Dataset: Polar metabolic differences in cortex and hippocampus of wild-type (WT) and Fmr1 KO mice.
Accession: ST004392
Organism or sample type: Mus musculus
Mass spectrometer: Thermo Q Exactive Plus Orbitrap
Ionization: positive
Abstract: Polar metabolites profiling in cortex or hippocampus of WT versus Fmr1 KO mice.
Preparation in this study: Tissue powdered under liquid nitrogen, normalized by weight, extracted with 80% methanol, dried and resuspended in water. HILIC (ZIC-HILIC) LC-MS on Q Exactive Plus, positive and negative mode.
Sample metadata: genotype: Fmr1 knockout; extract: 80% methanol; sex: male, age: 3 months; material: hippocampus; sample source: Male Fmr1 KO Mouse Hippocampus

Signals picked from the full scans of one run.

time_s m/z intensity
121 289.158 4.8e5
121 534.311 4.6e5
121 187.144 4.3e5
121 124.112 3.6e5
121 574.306 3.5e5
121 152.107 3.4e5
121 360.194 3.4e5
121 367.196 3.3e5
121 209.117 3.3e5
121 314.232 3.2e5
121 360.274 3.2e5
121 380.255 3.2e5
121 546.524 3.0e5
121 253.164 2.7e5
121 384.222 2.6e5
121 306.263 2.5e5
121 209.138 2.5e5
121 302.232 2.2e5
121 357.278 2.1e5
121 191.107 2.0e5
121 188.164 1.9e5
121 169.133 1.9e5
121 334.113 1.7e5
121 564.535 1.7e5
123 446.259 1.0e6
123 287.141 8.4e5
123 332.163 8.2e5
123 243.099 7.8e5
123 288.217 7.6e5
123 231.078 7.5e5
123 304.167 7.5e5
123 216.159 7.1e5
123 381.188 6.9e5
123 450.269 6.7e5
123 415.232 6.2e5
123 256.175 6.0e5
123 230.175 5.4e5
123 170.154 5.2e5
123 454.155 5.2e5
123 120.081 5.0e5
123 152.143 4.8e5
123 153.127 4.5e5
123 316.102 4.2e5
123 530.280 4.1e5
123 175.015 4.0e5
123 486.254 3.9e5
123 133.086 3.9e5
123 151.039 3.5e5
123 332.243 3.5e5
123 442.228 3.5e5
123 73.137 3.2e5
123 215.175 3.0e5
123 184.169 2.9e5
123 317.196 2.8e5
123 328.223 2.8e5
123 323.170 2.8e5
123 299.185 2.7e5
123 177.112 2.6e5
123 213.112 2.4e5
123 231.170 2.2e5
123 196.060 2.1e5
123 401.217 2.1e5
123 990.340 2.1e5
123 201.112 1.7e5
123 225.112 1.7e5
123 756.634 1.6e5
123 129.055 1.6e5
123 330.227 1.5e5
123 213.160 1.5e5
123 98.060 1.3e5
124 121.029 9.3e5
124 710.592 8.4e5
124 204.087 7.6e5
124 138.055 7.1e5
124 314.180 6.5e5
124 186.076 6.2e5
124 576.571 6.0e5
124 297.154 4.8e5
124 890.656 4.4e5
124 594.581 3.8e5
124 256.081 3.8e5
124 341.180 3.7e5
124 583.198 3.5e5
124 434.195 3.1e5
124 369.351 3.0e5
124 126.055 2.9e5
124 197.044 2.9e5
124 192.159 2.6e5
124 304.157 2.5e5
124 458.195 2.4e5
124 872.645 2.4e5
124 745.250 2.0e5
124 568.565 1.9e5
124 167.034 1.8e5
124 204.123 1.8e5
124 174.149 1.4e5
124 178.050 1.1e5
126 920.997 3.7e5
126 773.945 3.5e5
126 214.071 2.0e5
126 179.034 1.6e5
126 228.123 1.1e5
127 933.507 3.1e5
127 927.818 1.0e5
127 874.784 9.5e4
129 367.172 5.9e5
129 184.133 3.1e5
129 166.086 2.2e5
129 202.163 1.2e5
129 681.483 1.1e5
129 564.608 1.0e5
129 427.253 9.9e4
129 763.603 9.8e4
129 189.112 9.1e4
129 166.123 8.6e4
130 730.166 1.2e5
130 318.181 1.1e5
130 72.045 9.6e4
130 150.027 8.4e4
131 183.149 2.8e5
131 900.800 2.1e5
131 219.080 2.0e5
131 202.144 1.2e5
131 415.172 1.2e5
131 231.043 8.9e4
131 848.768 8.1e4
131 304.175 7.7e4
131 446.195 7.4e4
131 83.086 6.8e4
133 201.160 9.6e5
133 196.097 2.1e5
133 877.804 1.9e5
133 158.118 1.3e5
133 625.519 1.2e5
133 972.799 8.7e4
133 181.086 7.9e4
134 850.785 3.6e5
134 924.799 3.4e5
134 160.133 2.4e5
134 142.123 2.4e5
134 824.769 2.2e5
134 186.112 2.0e5
134 926.813 1.9e5
134 308.091 1.8e5
134 421.317 1.6e5
134 136.076 1.1e5
134 216.123 9.6e4
134 186.149 8.6e4
134 149.060 8.5e4
134 950.814 7.3e4
136 231.123 1.5e5
136 174.076 1.2e5
136 789.617 7.3e4
136 217.154 7.3e4
137 138.091 2.8e5
137 190.086 2.6e5
137 852.799 2.5e5
137 876.800 2.4e5
137 243.134 1.3e5
137 928.831 1.3e5
137 454.182 1.1e5
137 154.086 1.1e5
137 314.341 1.0e5
137 149.074 9.4e4
137 126.091 8.7e4
137 899.786 8.5e4
139 128.107 1.5e5
139 212.149 8.7e4
139 212.087 6.5e4
140 610.335 9.3e4
141 247.111 1.0e5
141 330.202 9.9e4
141 984.555 6.1e4
143 878.815 2.8e5
143 124.076 1.3e5
143 74.061 1.2e5
143 302.196 9.8e4
143 214.099 8.0e4
143 929.835 6.7e4
144 142.086 1.4e5
144 91.029 1.1e5
144 300.192 9.3e4
144 131.162 6.9e4
146 178.107 4.0e5
146 530.347 2.2e5
146 129.102 1.6e5
146 227.175 1.4e5
146 853.803 1.3e5
146 115.123 1.1e5
147 83.061 4.8e5
147 275.106 4.0e5
147 162.058 3.9e5
147 174.112 1.4e5
147 304.212 1.3e5
147 144.102 1.2e5
147 222.079 1.1e5
147 872.644 1.0e5
147 904.831 9.5e4
147 104.053 7.5e4
147 124.087 7.3e4
